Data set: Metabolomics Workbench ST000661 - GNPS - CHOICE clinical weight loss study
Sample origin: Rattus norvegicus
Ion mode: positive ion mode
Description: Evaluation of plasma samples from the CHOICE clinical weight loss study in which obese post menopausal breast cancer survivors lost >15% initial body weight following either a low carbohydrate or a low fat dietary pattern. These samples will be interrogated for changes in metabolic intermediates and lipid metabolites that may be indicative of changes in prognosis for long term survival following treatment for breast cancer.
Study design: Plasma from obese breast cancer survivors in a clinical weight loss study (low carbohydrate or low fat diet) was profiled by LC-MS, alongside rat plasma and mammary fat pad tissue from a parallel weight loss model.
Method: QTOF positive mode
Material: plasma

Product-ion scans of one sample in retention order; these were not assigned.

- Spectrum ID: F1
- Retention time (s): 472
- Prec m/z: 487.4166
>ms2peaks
97.1021  6
146.8728  11
165.0904  44
179.0665  13
179.1122  5
188.0806  6
189.0922  8
191.1053  12
203.1050  39
205.1209  9
219.1369  5
232.9881  9
245.1552  8
259.1729  5
324.9098  16
362.1714  5
399.3276  9
427.0139  70
427.3578  73
429.3819  20
445.3717  38
487.4187  100
//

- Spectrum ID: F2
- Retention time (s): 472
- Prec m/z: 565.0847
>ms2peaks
195.0358  25
310.9978  4
329.0076  12
371.0562  100
565.0852  9
//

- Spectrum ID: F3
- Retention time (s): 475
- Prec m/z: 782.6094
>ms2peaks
184.0728  26
641.5889  100
//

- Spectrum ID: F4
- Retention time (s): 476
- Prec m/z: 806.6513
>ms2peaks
125.0004  1
184.0737  28
185.0773  2
186.0793  2
387.2907  6
420.3244  1
623.6177  1
665.5891  4
747.6287  1
783.6743  2
801.6855  3
806.6536  100
//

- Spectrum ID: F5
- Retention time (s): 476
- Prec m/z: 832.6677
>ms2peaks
184.0729  5
185.0760  1
361.2788  1
472.3573  2
627.5394  3
649.5168  16
772.5205  1
773.5128  14
829.9149  1
829.9471  1
830.0140  1
832.6664  100
//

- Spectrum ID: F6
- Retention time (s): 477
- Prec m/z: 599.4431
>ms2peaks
231.1005  12
313.2709  6
339.2825  2
359.0669  1
599.4444  100
//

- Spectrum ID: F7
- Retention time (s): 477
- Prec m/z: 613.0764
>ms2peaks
313.2757  52
339.2919  56
577.5231  100
578.5255  7
595.5344  8
//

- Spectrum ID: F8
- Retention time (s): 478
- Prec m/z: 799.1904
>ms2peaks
217.0186  54
355.0714  9
393.0480  11
411.0512  100
587.0496  15
605.0809  18
781.0956  6
//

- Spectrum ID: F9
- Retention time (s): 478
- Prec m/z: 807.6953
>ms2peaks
184.0732  3
387.2917  6
388.2932  7
420.3268  3
421.3246  2
624.6279  10
666.5864  3
748.6229  23
805.1632  2
807.6963  100
//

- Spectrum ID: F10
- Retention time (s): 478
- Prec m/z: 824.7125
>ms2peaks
184.0730  4
640.6031  13
641.6064  51
764.5937  14
765.5995  100
822.0544  4
//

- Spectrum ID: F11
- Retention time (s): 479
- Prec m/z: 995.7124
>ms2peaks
184.0737  15
801.6879  100
995.7183  27
//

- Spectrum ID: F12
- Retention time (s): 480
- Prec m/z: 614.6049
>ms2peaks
313.2748  11
314.2776  20
315.2799  13
339.2909  9
340.2942  22
341.2970  16
579.5282  100
597.5405  6
//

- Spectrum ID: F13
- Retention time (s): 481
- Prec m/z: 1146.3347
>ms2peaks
221.0850  5
223.0645  3
267.0000  6
281.0524  15
295.1042  3
297.0832  4
341.0196  15
355.0717  40
371.1029  45
415.0383  4
429.0909  41
445.1222  41
503.1098  21
519.1410  11
577.1285  6
651.1469  4
741.1985  3
889.2374  3
1095.2631  6
1111.2952  48
1142.6874  4
1146.3322  100
//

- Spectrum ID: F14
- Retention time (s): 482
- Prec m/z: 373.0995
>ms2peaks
73.0490  16
252.9634  10
267.0039  18
267.0266  4
268.0005  6
268.9966  57
280.9754  6
283.0443  6
283.0552  10
355.0734  23
357.0684  100
373.1006  43
//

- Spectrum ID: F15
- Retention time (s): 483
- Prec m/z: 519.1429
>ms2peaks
73.0505  5
147.0665  17
221.0875  9
265.0331  4
281.0506  100
299.0627  11
326.9680  21
341.0204  13
415.0363  18
503.1119  31
519.1411  54
//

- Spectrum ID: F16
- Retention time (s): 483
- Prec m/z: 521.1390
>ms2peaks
147.0670  25
149.0627  15
207.0320  13
223.0639  36
281.0536  100
282.0520  17
283.0491  33
283.0665  11
341.0284  12
343.0170  13
417.0319  35
452.9837  10
505.1080  62
521.1343  49
//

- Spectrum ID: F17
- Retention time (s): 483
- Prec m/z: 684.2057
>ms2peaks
147.0656  2
207.0322  3
221.0842  6
267.0007  3
281.0516  3
295.1053  2
341.0198  20
355.0715  15
400.9874  2
429.0912  33
684.2078  100
//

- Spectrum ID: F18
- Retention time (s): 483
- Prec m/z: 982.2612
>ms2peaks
147.0646  2
207.0354  1
223.0631  3
267.0008  4
281.0534  4
324.9959  7
341.0213  16
355.0723  16
355.0963  3
371.1035  16
371.1260  1
429.0914  9
429.1116  2
445.1207  18
503.1062  8
519.1342  4
982.2691  100
//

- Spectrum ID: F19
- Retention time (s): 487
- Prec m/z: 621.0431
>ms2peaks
232.9815  10
324.9043  17
340.9116  7
427.0151  100
445.0180  7
525.8990  6
602.5854  10
603.0114  9
603.0334  52
603.0620  7
621.0483  75
//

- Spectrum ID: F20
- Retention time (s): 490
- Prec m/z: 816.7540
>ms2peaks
125.0003  5
184.0738  100
185.0763  31
798.6969  13
814.1177  11
//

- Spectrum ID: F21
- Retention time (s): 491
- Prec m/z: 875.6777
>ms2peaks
184.0757  10
185.0787  5
529.8577  5
556.3492  11
602.5242  4
654.6192  59
778.6133  77
816.1395  6
816.7015  13
817.7186  79
834.6884  4
837.6879  76
845.6718  27
875.6833  100
//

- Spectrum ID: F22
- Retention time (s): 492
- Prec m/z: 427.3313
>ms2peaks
104.1091  3
136.9298  5
162.9466  10
162.9573  2
184.0736  5
185.1162  2
222.0193  9
222.0419  4
233.0107  5
264.2709  26
300.1895  4
418.3288  45
427.3311  100
//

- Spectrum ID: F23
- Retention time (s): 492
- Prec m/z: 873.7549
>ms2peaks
184.0740  18
815.7040  100
873.7578  12
//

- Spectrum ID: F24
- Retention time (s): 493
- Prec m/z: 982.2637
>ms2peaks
223.0638  2
266.9995  3
281.0521  7
297.0846  3
341.0202  9
355.0718  26
371.1031  31
415.0392  1
429.0909  14
445.1226  21
503.1101  3
519.1415  5
982.2620  100
//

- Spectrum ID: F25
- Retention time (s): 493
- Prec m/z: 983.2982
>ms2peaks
223.0651  6
266.9993  11
268.0021  4
281.0515  24
282.0529  10
297.0844  9
298.0856  4
341.0197  26
342.0210  14
355.0718  85
356.0723  50
371.1036  100
372.1039  60
429.0898  37
430.0905  31
445.1219  59
446.1219  56
503.1118  8
504.1117  9
519.1423  12
520.1426  12
//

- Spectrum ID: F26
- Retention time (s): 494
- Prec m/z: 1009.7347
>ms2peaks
184.0741  14
815.7040  100
1009.7362  23
//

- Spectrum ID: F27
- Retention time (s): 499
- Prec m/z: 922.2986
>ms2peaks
267.0013  3
281.0526  5
297.0848  1
341.0192  8
355.0719  23
371.1034  30
429.0920  12
445.1217  18
503.1101  3
519.1418  4
837.6865  1
922.2961  100
//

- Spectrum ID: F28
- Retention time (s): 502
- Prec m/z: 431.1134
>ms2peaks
116.9691  20
134.9791  6
195.0360  80
237.0845  100
//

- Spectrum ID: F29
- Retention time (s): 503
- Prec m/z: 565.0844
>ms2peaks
195.0365  29
310.9997  7
329.0082  13
371.0551  100
565.0839  8
//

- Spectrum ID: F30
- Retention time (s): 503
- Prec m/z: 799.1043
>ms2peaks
217.0181  57
264.2692  8
411.0477  100
587.0569  34
605.0744  36
781.0831  22
799.1025  11
//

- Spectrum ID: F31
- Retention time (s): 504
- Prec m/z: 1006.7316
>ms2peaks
116.9715  1
195.0365  14
252.2705  2
264.2702  10
282.2800  7
602.6312  3
614.6171  2
614.6371  2
627.5193  1
627.5452  5
632.6376  7
632.6731  3
671.6442  1
794.6873  4
794.7171  3
812.6136  5
812.7035  3
832.5866  2
971.8056  1
1006.7353  100
//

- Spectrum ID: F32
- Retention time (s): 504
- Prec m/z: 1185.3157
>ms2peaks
221.0859  7
281.0502  11
295.1087  4
299.0625  1
341.0180  6
355.0718  22
369.1207  1
400.9809  2
415.0438  3
429.0913  30
503.1104  18
577.1348  4
1169.2782  1
1169.3077  4
1185.3157  100
//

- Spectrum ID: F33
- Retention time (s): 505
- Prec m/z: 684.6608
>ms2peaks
282.2845  12
334.2990  4
630.6270  9
648.6243  21
666.6426  100
//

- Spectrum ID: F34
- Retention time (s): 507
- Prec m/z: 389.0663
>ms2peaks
116.9688  31
134.9791  5
195.0365  100
371.0562  17
389.0658  5
//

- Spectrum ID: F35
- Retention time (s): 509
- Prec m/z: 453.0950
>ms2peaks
217.0170  30
217.0387  8
259.0662  100
453.0926  37
//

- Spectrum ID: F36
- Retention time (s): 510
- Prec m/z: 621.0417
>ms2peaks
232.9778  5
324.9108  11
427.0078  100
445.0197  6
603.0310  53
621.0421  94
//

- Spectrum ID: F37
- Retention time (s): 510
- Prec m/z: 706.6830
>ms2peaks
59.0647  16
320.2254  2
369.3565  8
370.3555  5
370.3826  1
409.3287  8
601.5256  1
642.6346  1
706.6856  100
//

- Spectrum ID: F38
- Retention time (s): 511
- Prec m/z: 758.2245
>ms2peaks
147.0654  3
207.0329  2
221.0846  5
267.0013  1
281.0523  24
295.1051  1
299.0628  1
326.9674  2
341.0197  11
355.0719  8
415.0385  8
429.0903  14
475.0050  1
503.1095  20
741.2010  1
755.8213  1
758.2252  100
//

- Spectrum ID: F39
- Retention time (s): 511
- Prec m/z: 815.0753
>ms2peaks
184.0744  5
324.9077  5
427.0131  57
445.0238  6
603.0315  98
619.0922  5
621.0429  100
634.6434  4
652.6636  17
797.0640  65
815.0731  49
//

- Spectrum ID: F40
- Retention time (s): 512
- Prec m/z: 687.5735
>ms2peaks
135.1160  2
161.1317  3
243.2116  4
301.2194  4
319.2294  11
369.3523  55
669.5565  4
669.5791  4
687.5712  100
//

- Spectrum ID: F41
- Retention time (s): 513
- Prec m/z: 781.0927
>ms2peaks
411.0393  8
484.9650  8
502.9693  5
587.0539  100
781.0925  45
//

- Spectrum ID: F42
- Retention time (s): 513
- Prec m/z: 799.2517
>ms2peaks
59.0635  16
217.0184  43
411.0488  76
587.0583  24
605.0784  32
781.0909  14
799.2495  100
//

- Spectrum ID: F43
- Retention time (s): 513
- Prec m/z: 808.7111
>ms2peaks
184.0743  8
217.0205  1
252.2710  1
252.2865  1
264.2701  14
278.2808  1
616.6456  1
625.5146  1
628.6423  6
630.6550  2
646.6476  1
646.6683  2
721.4696  1
749.5171  3
806.0308  1
806.1430  1
808.7048  100
//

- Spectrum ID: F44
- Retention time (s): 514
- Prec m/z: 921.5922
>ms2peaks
184.0733  7
217.0194  6
727.5681  100
921.5961  38
//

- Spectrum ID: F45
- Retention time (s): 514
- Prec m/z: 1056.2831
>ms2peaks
266.9994  3
281.0515  6
297.0825  2
341.0191  7
355.0706  23
371.1022  34
429.0905  16
445.1213  25
503.1084  4
519.1396  6
1056.2797  100
//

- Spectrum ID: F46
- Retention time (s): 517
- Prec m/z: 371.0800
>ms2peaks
73.0494  17
116.9689  10
195.0365  18
250.9688  13
265.0201  5
267.0001  74
281.0515  11
285.0118  5
329.0092  5
355.0725  100
//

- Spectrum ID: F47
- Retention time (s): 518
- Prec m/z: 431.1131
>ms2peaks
116.9693  17
195.0365  67
237.0836  100
343.0172  6
431.1129  6
//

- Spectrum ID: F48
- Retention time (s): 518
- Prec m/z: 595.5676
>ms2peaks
207.0337  4
267.0028  7
281.0500  22
282.0484  6
297.0814  12
299.0619  9
339.2899  49
355.0685  24
356.0798  7
357.0721  15
371.1028  8
401.1875  20
575.7169  5
577.5594  100
595.5688  46
//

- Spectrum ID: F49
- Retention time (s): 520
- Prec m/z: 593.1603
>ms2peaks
147.0632  8
221.0855  21
267.0005  23
281.0507  16
326.9649  18
355.0704  100
371.1054  5
489.0545  17
577.1407  5
593.1553  22
//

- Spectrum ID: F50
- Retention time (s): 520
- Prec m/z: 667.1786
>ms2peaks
73.0483  5
281.0522  18
324.9895  10
341.0203  67
355.0689  36
429.0885  48
429.1018  21
472.9454  24
472.9608  16
607.0868  4
658.6107  100
667.1757  14
//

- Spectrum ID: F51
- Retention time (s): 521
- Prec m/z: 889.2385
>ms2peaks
221.0863  11
267.0063  4
281.0474  11
341.0161  10
355.0735  58
359.2163  55
429.0940  64
503.1292  6
651.1545  15
727.5644  100
889.2458  54
//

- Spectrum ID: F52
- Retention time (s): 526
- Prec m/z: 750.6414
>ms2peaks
301.2120  1
319.2282  2
369.3558  3
370.3650  1
396.1234  1
397.3827  21
714.6453  1
715.5972  4
748.2170  2
750.6343  100
//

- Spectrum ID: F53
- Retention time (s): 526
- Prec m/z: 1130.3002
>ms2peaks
207.0326  1
266.9964  2
281.0519  4
341.0174  3
355.0702  14
371.1031  10
429.0945  8
445.1232  12
503.1070  3
519.1353  3
1130.3018  100
//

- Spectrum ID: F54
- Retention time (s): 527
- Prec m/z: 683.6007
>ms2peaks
165.0934  10
203.1079  5
205.1219  3
217.1218  7
231.1363  5
245.1531  4
279.2805  3
300.2762  3
427.3249  3
427.3571  35
445.3705  42
579.5303  3
647.6562  16
665.6660  61
665.6906  13
665.7169  6
683.5991  100
//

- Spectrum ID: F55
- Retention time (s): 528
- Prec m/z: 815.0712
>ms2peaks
324.9077  4
427.0130  45
603.0306  100
621.0437  81
797.0610  61
815.0712  35
//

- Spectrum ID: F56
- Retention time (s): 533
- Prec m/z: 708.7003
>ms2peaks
59.0637  15
264.2742  1
409.3258  3
411.3482  2
435.3429  1
463.3841  1
491.4110  2
519.4559  1
575.5067  2
603.5316  1
607.3913  1
632.6345  2
632.6693  1
650.6367  1
663.4492  1
690.6382  1
690.6883  1
691.5764  1
708.7001  100
//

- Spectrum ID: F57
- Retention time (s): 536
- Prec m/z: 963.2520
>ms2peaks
207.0290  4
221.0845  16
281.0527  26
341.0218  19
355.0708  27
369.1368  5
400.9886  4
415.0424  15
429.0903  54
503.1108  36
503.1503  6
725.1725  3
927.7307  3
927.7620  8
963.2525  100
//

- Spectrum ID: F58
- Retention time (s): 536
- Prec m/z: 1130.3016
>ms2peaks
266.9996  2
281.0523  4
297.0827  1
341.0195  4
355.0718  15
371.1033  22
429.0909  10
445.1223  15
503.1102  3
519.1411  3
1126.7200  1
1130.3037  100
//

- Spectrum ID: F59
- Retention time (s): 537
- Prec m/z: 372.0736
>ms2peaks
73.0507  12
74.0496  6
116.9705  23
195.0384  13
196.0369  17
207.0354  4
251.9750  6
266.0445  8
267.0016  27
268.0008  41
310.9985  6
311.9966  12
330.0073  8
355.0710  9
356.0714  100
//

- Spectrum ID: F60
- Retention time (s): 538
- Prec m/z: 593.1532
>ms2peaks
147.0630  9
195.0401  5
221.0916  9
267.0045  18
281.0517  37
326.9662  6
355.0715  100
371.1852  4
393.0327  23
533.0151  8
577.1396  5
//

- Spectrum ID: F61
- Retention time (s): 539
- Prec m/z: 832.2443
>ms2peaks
147.0661  2
207.0329  3
221.0851  11
266.9998  3
281.0523  19
295.1039  3
341.0196  7
355.0719  52
400.9854  3
415.0392  8
429.0907  11
489.0568  2
503.1088  11
577.1281  6
815.2166  3
829.6005  2
832.2438  100
//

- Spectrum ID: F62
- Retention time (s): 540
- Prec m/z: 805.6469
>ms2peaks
59.0632  5
59.0693  5
159.1370  3
184.0679  3
184.0733  5
474.3387  2
475.3295  13
611.1810  2
622.4951  4
709.3757  28
745.5768  6
745.6342  25
746.4944  9
746.5122  10
763.6338  2
787.5872  9
787.6639  13
787.6909  11
805.6504  100
//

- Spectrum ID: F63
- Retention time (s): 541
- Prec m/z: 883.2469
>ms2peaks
69.0467  17
69.0541  4
281.0523  2
577.5355  27
602.5042  9
603.5295  3
688.6558  17
688.9687  20
883.2477  100
//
